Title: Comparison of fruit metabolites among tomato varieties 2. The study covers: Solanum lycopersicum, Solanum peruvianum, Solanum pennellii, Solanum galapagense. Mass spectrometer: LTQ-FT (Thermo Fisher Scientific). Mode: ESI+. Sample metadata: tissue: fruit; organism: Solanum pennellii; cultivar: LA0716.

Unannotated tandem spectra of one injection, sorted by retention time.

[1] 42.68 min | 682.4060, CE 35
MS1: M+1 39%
{"mz": [224.9219, 285.0200, 313.2269, 355.3355, 362.3697, 381.1893, 383.3480, 452.1376, 458.3856, 466.0140, 484.4163, 485.0734, 514.0958, 519.9553, 544.5490, 548.5220, 580.7652, 584.4093, 601.4929, 638.5156, 646.6569, 664.4160], "rel_int": [2, 3, 100, 3, 3, 2, 3, 6, 5, 14, 42, 88, 4, 16, 3, 4, 3, 4, 6, 3, 5, 4]}

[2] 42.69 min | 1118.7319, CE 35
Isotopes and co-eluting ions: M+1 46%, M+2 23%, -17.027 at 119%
{"mz": [518.0049, 599.0886, 622.0708, 666.6447, 782.4702, 888.3130, 943.4558, 955.7860, 986.4053, 989.3380, 1091.2383, 1100.6516], "rel_int": [100, 71, 92, 43, 40, 43, 32, 36, 89, 42, 27, 63]}

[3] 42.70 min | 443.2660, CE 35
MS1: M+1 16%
{"mz": [127.1406, 183.1046, 190.9104, 197.0947, 210.9251, 215.2143, 226.7835, 252.8417, 271.1232, 299.1387, 301.3537, 315.2418, 318.3830, 341.0513, 347.7492, 353.1082, 355.2980, 361.6870, 369.1874, 399.0371, 414.9341, 425.0009], "rel_int": [39, 97, 10, 35, 19, 6, 8, 9, 53, 48, 6, 5, 7, 26, 5, 5, 100, 39, 41, 7, 6, 7]}

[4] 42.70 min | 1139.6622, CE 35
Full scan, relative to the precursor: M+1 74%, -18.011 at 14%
{"mz": [914.5044, 1010.5214, 1053.5884, 1081.5481, 1082.5220, 1111.6129, 1121.5557], "rel_int": [1, 5, 3, 100, 2, 3, 39]}

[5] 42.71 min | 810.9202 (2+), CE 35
{"mz": [665.8507, 666.6190, 679.8154, 680.5184, 722.3845, 723.1201, 727.6467, 728.5305, 736.3190, 737.0198, 788.0194, 788.9268, 793.2159, 793.9086, 801.6235, 994.4842, 1065.3850, 1066.5352, 1164.5099, 1165.5815, 1221.5209, 1222.6680], "rel_int": [12, 8, 49, 36, 11, 8, 7, 4, 100, 76, 34, 4, 11, 6, 4, 6, 10, 5, 26, 15, 8, 6]}

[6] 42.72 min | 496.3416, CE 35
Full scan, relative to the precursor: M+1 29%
{"mz": [184.0152, 478.3637, 479.1577], "rel_int": [40, 100, 1]}

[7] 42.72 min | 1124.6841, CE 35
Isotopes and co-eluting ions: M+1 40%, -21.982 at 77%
{"mz": [863.4595, 864.5560, 899.4861, 994.4696, 995.5820, 1037.7668, 1038.6174, 1062.7017, 1065.5939, 1066.5986, 1067.5989, 1096.7252, 1105.8829, 1106.6045], "rel_int": [1, 2, 1, 2, 7, 2, 2, 2, 25, 100, 3, 4, 7, 23]}

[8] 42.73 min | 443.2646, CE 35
{"mz": [127.1446, 145.1460, 183.0179, 197.0031, 211.0419, 215.2263, 253.1004, 266.8585, 270.9996, 281.0071, 285.1283, 299.1383, 322.7609, 337.0202, 341.1226, 355.2291, 359.1364, 361.4078, 362.2856, 369.2474, 415.2767, 425.1054], "rel_int": [55, 17, 56, 47, 18, 10, 15, 6, 47, 5, 9, 44, 12, 10, 66, 100, 8, 26, 8, 23, 8, 15]}

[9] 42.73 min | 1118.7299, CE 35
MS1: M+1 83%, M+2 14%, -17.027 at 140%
{"mz": [630.5726, 662.6671, 681.4046, 723.5626, 807.7941, 846.3715, 915.6843, 1100.5654], "rel_int": [39, 37, 32, 22, 84, 53, 46, 100]}

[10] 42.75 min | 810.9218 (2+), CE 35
{"mz": [308.2613, 456.3090, 666.0542, 679.8100, 680.4365, 722.5558, 727.5955, 736.5510, 737.4564, 788.0714, 788.8996, 793.1017, 793.9885, 801.6313, 994.3687, 995.4496, 1065.4780, 1066.4635, 1164.4956, 1165.4445, 1221.4741, 1222.5721], "rel_int": [3, 2, 15, 32, 28, 16, 7, 100, 12, 21, 3, 8, 2, 3, 4, 2, 9, 3, 17, 10, 8, 6]}

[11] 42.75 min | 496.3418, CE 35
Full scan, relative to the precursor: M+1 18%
{"mz": [184.1285, 478.3456], "rel_int": [36, 100]}

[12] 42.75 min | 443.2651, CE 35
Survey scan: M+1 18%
{"mz": [127.0641, 183.1236, 191.2422, 195.0854, 197.1697, 211.1508, 252.9663, 271.2542, 284.9709, 293.2390, 299.2130, 331.2972, 337.1129, 341.1414, 355.2585, 362.1425, 368.9392, 397.2273, 399.2535, 401.3575, 402.3185, 425.2131], "rel_int": [54, 23, 16, 10, 50, 16, 9, 14, 17, 10, 65, 10, 11, 100, 65, 28, 14, 18, 8, 16, 9, 13]}

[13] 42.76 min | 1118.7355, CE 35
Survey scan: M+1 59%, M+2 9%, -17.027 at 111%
{"mz": [503.2365, 685.2569, 847.7191, 932.7637, 952.8717, 1018.2831, 1032.4028, 1064.3087, 1100.9767], "rel_int": [35, 61, 29, 14, 29, 17, 20, 100, 29]}

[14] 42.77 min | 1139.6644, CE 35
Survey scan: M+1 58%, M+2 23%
{"mz": [914.5975, 1010.5657, 1053.5394, 1081.5442, 1082.6179, 1111.6096, 1121.5938, 1122.5403], "rel_int": [2, 4, 4, 100, 4, 3, 36, 2]}

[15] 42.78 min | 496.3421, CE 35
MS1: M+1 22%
{"mz": [184.0679, 478.3749], "rel_int": [39, 100]}

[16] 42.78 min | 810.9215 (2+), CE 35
{"mz": [456.2136, 538.3652, 665.7579, 666.3640, 680.0670, 681.0269, 722.5809, 727.6662, 736.5771, 737.4091, 788.1166, 792.7636, 793.5993, 801.5739, 994.3953, 1065.4534, 1066.5743, 1164.5516, 1165.5638, 1166.6427, 1221.5366, 1222.4366], "rel_int": [2, 2, 6, 6, 53, 3, 12, 6, 100, 9, 18, 2, 8, 3, 5, 8, 4, 17, 8, 2, 5, 4]}

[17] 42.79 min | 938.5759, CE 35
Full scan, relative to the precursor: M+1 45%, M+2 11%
{"mz": [323.0214, 360.8997, 405.3158, 417.2278, 430.9973, 455.1885, 459.2595, 517.3397, 542.3535, 570.4221, 575.6531, 659.3284, 683.2873, 776.2765, 796.7505, 801.0385, 810.4468, 840.6605, 885.0931], "rel_int": [14, 97, 50, 12, 19, 34, 45, 100, 22, 23, 40, 85, 87, 10, 26, 21, 62, 29, 25]}

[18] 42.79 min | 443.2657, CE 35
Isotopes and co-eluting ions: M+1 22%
{"mz": [127.1094, 163.1044, 183.0965, 191.0620, 196.8675, 215.0709, 271.2948, 299.1443, 301.1303, 322.8723, 336.8367, 341.1076, 351.3518, 355.0919, 361.2520, 361.9650, 369.3031, 387.2582, 398.2433, 415.0453, 421.2444, 433.9236], "rel_int": [22, 9, 12, 15, 64, 13, 6, 89, 6, 23, 10, 79, 10, 100, 14, 7, 14, 10, 7, 15, 16, 10]}

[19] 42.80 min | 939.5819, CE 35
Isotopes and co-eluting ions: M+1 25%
{"mz": [271.0381, 291.1335, 347.2406, 356.0298, 372.9919, 441.3887, 465.4440, 497.3357, 631.6075, 645.6169, 659.4529, 660.8213, 683.4433, 685.2541, 713.4128, 755.4910, 757.5443, 776.4444, 850.0125, 873.3527, 911.5775, 919.1754], "rel_int": [3, 2, 3, 2, 1, 2, 2, 3, 4, 3, 43, 5, 100, 5, 4, 1, 6, 2, 2, 3, 3, 6]}

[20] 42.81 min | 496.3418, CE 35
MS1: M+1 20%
{"mz": [184.1301, 478.3232], "rel_int": [40, 100]}

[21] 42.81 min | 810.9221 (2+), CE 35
{"mz": [308.1665, 421.3487, 538.1280, 665.7718, 666.4274, 680.0695, 680.9040, 722.5072, 727.8237, 736.3802, 737.0120, 788.0717, 792.9475, 793.5873, 994.5222, 1065.4718, 1066.4529, 1164.5698, 1165.4841, 1166.5532, 1221.4548, 1222.5856], "rel_int": [4, 4, 4, 10, 9, 79, 9, 14, 9, 100, 72, 35, 5, 11, 6, 10, 7, 23, 14, 4, 10, 8]}

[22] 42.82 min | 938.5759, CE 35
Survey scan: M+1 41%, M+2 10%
{"mz": [342.4071, 417.2249, 441.5084, 468.5036, 521.4564, 581.5578, 589.8234, 608.3360, 641.1268, 659.3547, 672.8002, 683.5975, 697.4843, 776.2509, 785.3122, 850.7002, 893.6331, 894.6412, 895.2571, 902.6369, 903.5528, 920.5052], "rel_int": [36, 23, 10, 16, 12, 12, 10, 38, 50, 27, 20, 44, 30, 27, 52, 56, 12, 32, 27, 100, 17, 10]}

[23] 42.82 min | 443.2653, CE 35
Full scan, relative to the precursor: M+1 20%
{"mz": [127.1470, 182.9319, 197.0240, 211.2646, 215.1479, 270.7280, 285.0064, 299.1695, 316.8315, 322.8120, 341.1495, 352.7032, 355.2970, 362.2375, 369.0785, 370.1771, 373.3956, 397.1180, 402.3273, 415.2872, 424.9393, 428.4968], "rel_int": [28, 23, 100, 16, 15, 7, 6, 62, 9, 13, 46, 22, 85, 19, 7, 8, 10, 10, 12, 11, 8, 8]}

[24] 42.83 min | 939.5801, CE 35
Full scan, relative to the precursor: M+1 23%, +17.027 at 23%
{"mz": [377.3849, 402.8118, 405.3258, 497.0414, 521.5071, 603.8218, 617.2780, 632.5804, 659.2701, 660.1498, 670.4039, 683.3810, 708.2416, 721.4134, 777.4406, 778.5349, 792.2145, 810.0444, 832.9426, 858.2787, 875.3767, 893.4210], "rel_int": [4, 8, 3, 5, 4, 5, 2, 1, 39, 3, 3, 100, 14, 4, 9, 3, 11, 2, 2, 5, 5, 11]}

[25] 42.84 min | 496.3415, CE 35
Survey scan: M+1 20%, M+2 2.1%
{"mz": [184.0647, 478.3726], "rel_int": [42, 100]}

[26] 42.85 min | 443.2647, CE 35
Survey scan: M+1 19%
{"mz": [127.1441, 162.8758, 183.2046, 190.8013, 196.9138, 210.8184, 267.8187, 274.9370, 284.9487, 299.1508, 316.9339, 322.8434, 324.3060, 341.1854, 355.1387, 358.3067, 369.4171, 390.8247, 391.9022, 401.3958, 424.9217, 427.2618], "rel_int": [16, 7, 6, 12, 100, 11, 7, 10, 6, 97, 9, 14, 8, 72, 72, 5, 10, 6, 10, 7, 28, 8]}

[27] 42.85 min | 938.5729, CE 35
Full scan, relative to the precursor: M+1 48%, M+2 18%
{"mz": [417.2621, 549.9474, 579.4745, 584.6028, 607.1335, 614.5118, 627.1500, 645.7908, 659.1953, 672.3265, 683.5856, 697.3716, 744.2742, 754.5351, 836.3863, 857.0349, 898.2558, 910.1345], "rel_int": [25, 85, 24, 37, 37, 61, 30, 32, 57, 64, 94, 44, 100, 91, 29, 61, 45, 58]}

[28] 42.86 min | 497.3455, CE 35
{"mz": [184.0597, 185.1080, 307.1593, 409.1831, 479.3386], "rel_int": [29, 6, 2, 10, 100]}

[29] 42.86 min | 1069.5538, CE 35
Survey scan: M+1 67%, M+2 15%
{"mz": [330.1283, 418.8989, 496.1862, 615.1368, 709.8903, 877.4150, 911.8535, 922.2692, 995.5581, 1016.0476], "rel_int": [93, 100, 11, 45, 25, 38, 23, 79, 30, 98]}

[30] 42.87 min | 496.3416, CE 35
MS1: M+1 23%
{"mz": [184.0739, 478.3474, 478.9509], "rel_int": [40, 100, 1]}

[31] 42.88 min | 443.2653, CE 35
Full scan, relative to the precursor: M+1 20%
{"mz": [127.1537, 150.9526, 191.1985, 196.9545, 211.1470, 215.0276, 252.8834, 271.1087, 275.0341, 281.0506, 291.0489, 299.1161, 317.1742, 322.9171, 341.2722, 355.0746, 369.0213, 369.7581, 379.9287, 384.2042, 414.2646, 425.4775], "rel_int": [24, 4, 5, 98, 19, 4, 12, 9, 4, 7, 4, 68, 7, 10, 100, 43, 9, 3, 5, 4, 4, 14]}

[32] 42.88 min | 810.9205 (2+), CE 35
{"mz": [456.2557, 538.3815, 665.7407, 666.3881, 680.0621, 680.9464, 722.4205, 723.0878, 727.6451, 736.5164, 737.4951, 787.7642, 788.5463, 793.3032, 801.6807, 994.4163, 1065.3855, 1066.4861, 1164.4534, 1165.4531, 1221.4730, 1222.5476], "rel_int": [3, 3, 6, 10, 59, 8, 10, 9, 4, 100, 15, 10, 11, 9, 5, 4, 9, 5, 19, 13, 8, 5]}

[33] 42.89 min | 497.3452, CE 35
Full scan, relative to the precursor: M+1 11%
{"mz": [184.1147, 185.1158, 409.1982, 479.3226], "rel_int": [27, 9, 8, 100]}

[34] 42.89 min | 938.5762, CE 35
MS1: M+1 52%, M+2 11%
{"mz": [342.0113, 343.3571, 349.2137, 352.1048, 431.0789, 452.2594, 597.2327, 631.3799, 641.0000, 659.4770, 683.5676, 717.6734, 765.1053, 776.0462, 795.4373, 823.1487, 837.3885, 879.1351, 884.3973, 895.2579, 910.7786], "rel_int": [71, 21, 45, 13, 54, 19, 36, 9, 53, 15, 100, 27, 62, 17, 40, 20, 34, 45, 26, 30, 69]}

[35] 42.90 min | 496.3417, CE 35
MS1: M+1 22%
{"mz": [184.0996, 478.3386], "rel_int": [42, 100]}

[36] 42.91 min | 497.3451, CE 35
{"mz": [184.0894, 185.0688, 409.1658, 479.3267], "rel_int": [32, 8, 6, 100]}

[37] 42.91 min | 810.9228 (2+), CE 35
{"mz": [308.2532, 456.2441, 666.0998, 679.8230, 680.4930, 714.2657, 722.5975, 727.7070, 736.3060, 736.9922, 788.0695, 792.9426, 793.6708, 801.3093, 994.4088, 995.4146, 1065.4475, 1066.5648, 1164.5526, 1165.5602, 1221.5409, 1222.5361], "rel_int": [5, 3, 23, 53, 49, 4, 22, 7, 96, 100, 28, 10, 11, 3, 6, 4, 12, 5, 33, 18, 10, 7]}

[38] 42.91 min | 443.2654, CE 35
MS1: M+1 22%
{"mz": [127.1264, 135.1037, 189.9225, 191.0443, 197.0034, 210.9048, 213.0560, 222.9843, 231.1756, 253.1575, 285.1312, 286.8227, 299.0948, 313.1556, 323.0989, 328.7392, 341.1005, 355.1646, 369.1574, 388.2537, 407.2575, 425.3032], "rel_int": [37, 6, 6, 14, 73, 8, 6, 10, 7, 6, 25, 6, 85, 4, 12, 4, 100, 38, 9, 14, 14, 9]}

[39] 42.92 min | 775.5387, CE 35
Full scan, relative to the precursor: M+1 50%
{"mz": [269.2363, 351.3112, 357.1401, 437.1893, 488.2048, 520.3224, 551.1866, 553.5770, 559.0424, 593.5423, 611.3812, 613.5352, 663.5514, 695.3916, 701.6151, 703.3804, 707.9843, 721.3073, 739.5545, 752.3627, 753.4532, 757.4270], "rel_int": [11, 18, 18, 19, 10, 11, 8, 52, 15, 9, 10, 100, 34, 10, 52, 8, 12, 37, 19, 24, 6, 35]}

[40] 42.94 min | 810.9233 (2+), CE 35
{"mz": [308.2972, 456.2901, 665.9449, 680.0591, 681.0244, 722.3165, 723.0167, 727.7271, 736.5396, 737.4888, 788.1122, 793.1549, 794.1835, 801.7593, 994.4343, 995.4861, 1065.5249, 1066.4768, 1164.5159, 1165.6458, 1221.4951, 1222.5892], "rel_int": [4, 2, 12, 57, 5, 7, 7, 5, 100, 15, 18, 8, 4, 3, 3, 2, 9, 4, 22, 8, 7, 3]}

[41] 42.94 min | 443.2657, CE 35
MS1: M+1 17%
{"mz": [127.1350, 197.0985, 239.1515, 253.1992, 271.2255, 275.3413, 281.1434, 285.2372, 299.1862, 303.0013, 308.7480, 313.0632, 318.3487, 322.9544, 341.1817, 351.3811, 355.2529, 369.3063, 371.3038, 397.4146, 413.4414, 425.2502], "rel_int": [39, 82, 14, 10, 12, 13, 10, 15, 92, 10, 13, 10, 7, 12, 73, 24, 100, 20, 9, 7, 15, 32]}

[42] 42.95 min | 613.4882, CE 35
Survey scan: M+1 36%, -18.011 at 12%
{"mz": [227.2285, 241.2245, 335.3593, 337.1848, 341.3931, 383.3282, 415.3734, 433.4601, 448.1263, 449.3023, 475.4169, 477.4227, 489.3699, 503.4551, 517.4042, 521.4419, 529.4257, 531.3660, 539.3876, 543.4444, 557.4256, 595.4443], "rel_int": [5, 5, 13, 10, 5, 6, 6, 5, 30, 6, 6, 6, 11, 30, 8, 44, 8, 6, 31, 5, 9, 100]}

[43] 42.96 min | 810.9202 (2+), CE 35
{"mz": [308.0981, 665.8323, 666.4648, 679.8071, 680.4669, 722.3735, 723.0334, 736.5629, 737.3542, 788.0606, 788.8726, 792.9985, 793.8450, 801.4200, 994.4924, 995.4952, 1065.4108, 1066.5145, 1164.5232, 1165.5299, 1221.5201, 1222.5957], "rel_int": [3, 11, 6, 30, 27, 9, 7, 100, 13, 19, 3, 7, 4, 2, 4, 3, 7, 5, 19, 9, 6, 4]}

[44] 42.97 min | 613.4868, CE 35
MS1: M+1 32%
{"mz": [299.1943, 327.2720, 335.2850, 337.3629, 411.4998, 447.6672, 448.3823, 449.2759, 451.2944, 475.3480, 489.4868, 503.4203, 515.4190, 517.4653, 521.4556, 529.4614, 539.4315, 557.4103, 567.5397, 571.5291, 577.3981, 595.5477], "rel_int": [5, 5, 9, 9, 5, 6, 19, 6, 5, 6, 8, 24, 6, 6, 42, 11, 30, 11, 5, 5, 6, 100]}

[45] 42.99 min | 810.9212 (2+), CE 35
{"mz": [308.2013, 665.7898, 666.4277, 680.0062, 680.9086, 722.2516, 723.0187, 728.0162, 736.5580, 737.4763, 788.0783, 793.2269, 794.0190, 801.5964, 994.4434, 1065.5177, 1066.4718, 1164.5626, 1165.5325, 1166.5474, 1221.5134, 1222.5477], "rel_int": [2, 7, 5, 52, 6, 7, 7, 5, 100, 11, 20, 7, 5, 4, 5, 7, 3, 16, 8, 3, 8, 5]}

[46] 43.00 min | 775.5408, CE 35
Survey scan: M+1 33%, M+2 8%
{"mz": [301.3640, 308.0194, 383.2800, 387.3489, 495.4307, 521.2888, 535.3453, 553.1625, 553.8757, 611.4146, 613.0311, 613.6695, 625.2605, 629.3207, 663.5690, 664.5947, 701.9559, 721.1773, 726.5927, 739.4028, 753.3702, 757.2679], "rel_int": [6, 9, 6, 7, 5, 6, 7, 8, 40, 9, 9, 100, 9, 7, 32, 9, 19, 10, 6, 11, 15, 13]}

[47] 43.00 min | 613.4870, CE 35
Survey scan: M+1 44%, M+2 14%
{"mz": [317.3441, 333.3083, 335.3593, 337.3443, 355.3191, 383.3041, 448.1874, 449.2688, 475.4525, 489.3341, 503.4694, 515.4943, 517.5059, 521.4236, 529.4269, 531.4704, 539.4930, 543.2921, 557.4164, 571.4765, 577.5812, 595.3976], "rel_int": [6, 6, 10, 13, 6, 5, 16, 5, 7, 13, 19, 6, 6, 48, 10, 6, 28, 7, 8, 5, 9, 100]}

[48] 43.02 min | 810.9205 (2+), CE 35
{"mz": [308.2098, 456.2636, 665.7725, 666.4196, 679.8185, 680.4796, 722.5118, 727.8165, 736.3196, 736.9509, 787.8146, 788.5479, 793.1649, 801.3242, 994.4641, 1065.4902, 1066.5118, 1164.5454, 1165.4867, 1166.5731, 1221.5594, 1222.5643], "rel_int": [6, 5, 18, 10, 57, 52, 19, 10, 100, 99, 23, 26, 12, 5, 7, 13, 10, 31, 16, 5, 14, 10]}

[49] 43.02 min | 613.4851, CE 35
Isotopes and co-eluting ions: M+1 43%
{"mz": [299.2222, 315.3245, 333.3503, 335.2640, 337.3662, 341.2230, 411.4938, 425.3358, 448.2670, 475.3790, 489.2983, 501.4754, 503.3799, 515.2491, 517.3888, 521.4479, 529.3015, 539.4781, 543.4384, 557.5146, 577.4039, 595.4408], "rel_int": [5, 6, 8, 12, 13, 6, 5, 6, 18, 5, 12, 5, 21, 5, 5, 52, 10, 30, 8, 10, 7, 100]}

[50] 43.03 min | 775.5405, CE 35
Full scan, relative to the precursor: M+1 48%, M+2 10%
{"mz": [335.0777, 392.2537, 426.4742, 488.4933, 489.3076, 531.4498, 542.1676, 553.4446, 558.3139, 565.4977, 576.3687, 595.4611, 611.2375, 613.5430, 625.6667, 655.4350, 673.5081, 692.8448, 697.1557, 701.9177, 721.6679, 757.1234], "rel_int": [7, 5, 6, 8, 6, 8, 5, 11, 5, 5, 11, 13, 10, 100, 8, 5, 12, 8, 6, 17, 15, 22]}

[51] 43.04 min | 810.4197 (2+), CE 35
{"mz": [308.2727, 538.3710, 666.0168, 671.1406, 680.1269, 722.3608, 723.1340, 727.6193, 736.5681, 737.4474, 788.0816, 788.8983, 793.1457, 793.9932, 801.8128, 994.4055, 1065.5110, 1066.5592, 1164.4811, 1165.5477, 1221.5127, 1222.5994], "rel_int": [2, 2, 15, 2, 53, 7, 6, 5, 100, 9, 18, 4, 7, 3, 2, 5, 9, 3, 18, 9, 7, 4]}

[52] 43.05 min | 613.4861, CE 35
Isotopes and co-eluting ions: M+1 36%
{"mz": [333.3137, 335.2809, 337.3615, 447.4344, 448.2273, 451.3555, 475.5356, 477.3782, 489.5222, 491.4492, 501.3915, 503.4105, 515.4230, 517.3232, 521.4316, 525.5193, 529.4592, 539.3956, 543.5375, 557.5001, 577.4249, 595.4282], "rel_int": [6, 9, 11, 5, 14, 4, 5, 4, 9, 5, 5, 28, 5, 6, 46, 5, 9, 25, 6, 9, 10, 100]}

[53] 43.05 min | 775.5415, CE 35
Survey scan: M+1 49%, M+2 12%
{"mz": [239.2540, 300.0992, 335.9802, 367.3030, 381.4678, 441.4684, 455.9730, 503.0656, 553.4958, 555.1211, 613.5123, 632.2167, 646.9727, 653.1762, 663.3783, 667.5734, 671.5981, 681.7603, 701.9023, 739.5578, 757.2750, 758.3303], "rel_int": [4, 5, 4, 3, 6, 3, 4, 3, 24, 5, 100, 5, 3, 10, 5, 6, 4, 6, 10, 19, 32, 6]}

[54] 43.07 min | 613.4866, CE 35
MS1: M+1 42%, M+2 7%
{"mz": [185.1864, 241.2764, 333.2758, 335.2847, 337.3647, 353.3005, 369.3713, 448.2151, 451.3736, 489.4478, 491.3138, 501.4423, 503.4592, 517.5169, 521.4096, 525.3582, 529.5217, 539.4976, 543.5078, 557.3752, 577.4993, 595.4290], "rel_int": [4, 6, 5, 15, 12, 4, 5, 14, 5, 11, 4, 5, 21, 6, 43, 4, 9, 23, 6, 7, 7, 100]}

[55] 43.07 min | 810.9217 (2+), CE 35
{"mz": [308.2467, 456.3426, 538.3614, 666.1032, 679.8281, 680.4551, 722.5352, 727.6480, 736.2705, 737.0071, 788.1031, 788.9484, 793.2012, 794.0060, 801.6660, 994.4212, 1065.4614, 1066.4822, 1164.4907, 1165.5814, 1221.5222, 1222.4618], "rel_int": [3, 3, 5, 20, 56, 49, 23, 9, 100, 89, 29, 6, 14, 5, 6, 7, 14, 6, 30, 16, 13, 7]}

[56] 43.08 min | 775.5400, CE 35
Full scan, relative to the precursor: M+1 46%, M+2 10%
{"mz": [279.3070, 335.3103, 353.2421, 430.9702, 441.0549, 443.4929, 488.1689, 501.5895, 553.7829, 580.1427, 585.3821, 595.4116, 609.7343, 611.6036, 613.5712, 653.9622, 663.6447, 667.4220, 721.1152, 739.5756, 757.3502, 761.0136], "rel_int": [13, 16, 18, 12, 8, 9, 8, 10, 11, 10, 7, 36, 10, 10, 100, 20, 11, 8, 8, 19, 69, 16]}

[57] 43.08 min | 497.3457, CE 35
{"mz": [184.1263, 185.0936, 307.2387, 321.2525, 333.3185, 334.1929, 395.1915, 409.1821, 479.2957], "rel_int": [32, 8, 5, 2, 2, 2, 5, 8, 100]}

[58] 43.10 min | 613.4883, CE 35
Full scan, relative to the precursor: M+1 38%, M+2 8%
{"mz": [297.2582, 333.2234, 335.2769, 337.2313, 355.3069, 387.1126, 423.3927, 437.4076, 447.6830, 448.3645, 451.3755, 475.3950, 489.2541, 491.4312, 503.4195, 521.4016, 529.3898, 539.5215, 543.3791, 557.3973, 577.3389, 595.5417], "rel_int": [4, 6, 11, 8, 5, 5, 4, 4, 4, 14, 4, 6, 10, 5, 21, 48, 7, 30, 7, 10, 8, 100]}

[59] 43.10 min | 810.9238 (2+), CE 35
{"mz": [439.0352, 538.3648, 666.0362, 679.7249, 680.3600, 680.9617, 722.6181, 727.9882, 736.2681, 736.9573, 788.1005, 793.0545, 793.9070, 801.6577, 994.3974, 1065.4299, 1066.4626, 1164.4846, 1165.5518, 1166.5909, 1221.5420, 1222.6133], "rel_int": [4, 4, 20, 37, 39, 6, 25, 9, 100, 89, 35, 15, 8, 6, 8, 14, 8, 26, 16, 4, 11, 8]}

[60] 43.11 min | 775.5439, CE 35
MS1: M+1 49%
{"mz": [255.1070, 403.2994, 515.5384, 545.3643, 553.4935, 611.5867, 613.5141, 631.3111, 635.6543, 645.4287, 655.4738, 663.2562, 677.5960, 679.5924, 685.4013, 703.6375, 721.5025, 739.4747, 743.2067, 743.8817, 757.2043, 757.8206], "rel_int": [10, 6, 8, 11, 20, 7, 100, 9, 10, 11, 22, 33, 10, 15, 7, 21, 13, 27, 16, 10, 73, 20]}

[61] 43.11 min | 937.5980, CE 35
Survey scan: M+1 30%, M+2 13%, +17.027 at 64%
{"mz": [354.0983, 468.0623, 539.0630, 547.3761, 550.3591, 574.9247, 575.6382, 601.2533, 724.1893, 775.4621, 789.9583, 797.5262, 807.1887, 830.4113, 893.2368, 901.9184, 920.7380], "rel_int": [23, 63, 23, 20, 37, 36, 26, 81, 7, 20, 71, 17, 9, 14, 24, 84, 100]}

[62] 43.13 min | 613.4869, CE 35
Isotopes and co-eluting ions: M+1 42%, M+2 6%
{"mz": [261.1539, 323.3453, 333.3015, 335.3316, 337.3599, 401.3113, 448.3658, 451.3001, 475.3376, 477.3307, 489.3185, 503.4556, 517.3892, 521.4398, 525.3819, 529.3893, 539.4651, 543.4706, 557.4011, 559.5467, 577.4044, 595.4355], "rel_int": [5, 5, 5, 10, 13, 6, 6, 6, 7, 5, 13, 21, 9, 41, 6, 5, 29, 6, 8, 6, 6, 100]}

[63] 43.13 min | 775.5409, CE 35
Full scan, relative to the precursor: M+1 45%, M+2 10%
{"mz": [301.0117, 409.3893, 488.1251, 488.9340, 515.5114, 554.0672, 559.3444, 609.3288, 611.4890, 613.4950, 627.4452, 654.5759, 659.6187, 661.3303, 701.5681, 703.5051, 711.4083, 717.2726, 721.3216, 739.3491, 757.3702, 758.5052], "rel_int": [7, 5, 5, 7, 7, 18, 9, 5, 8, 100, 8, 6, 9, 5, 10, 9, 7, 12, 12, 19, 48, 25]}
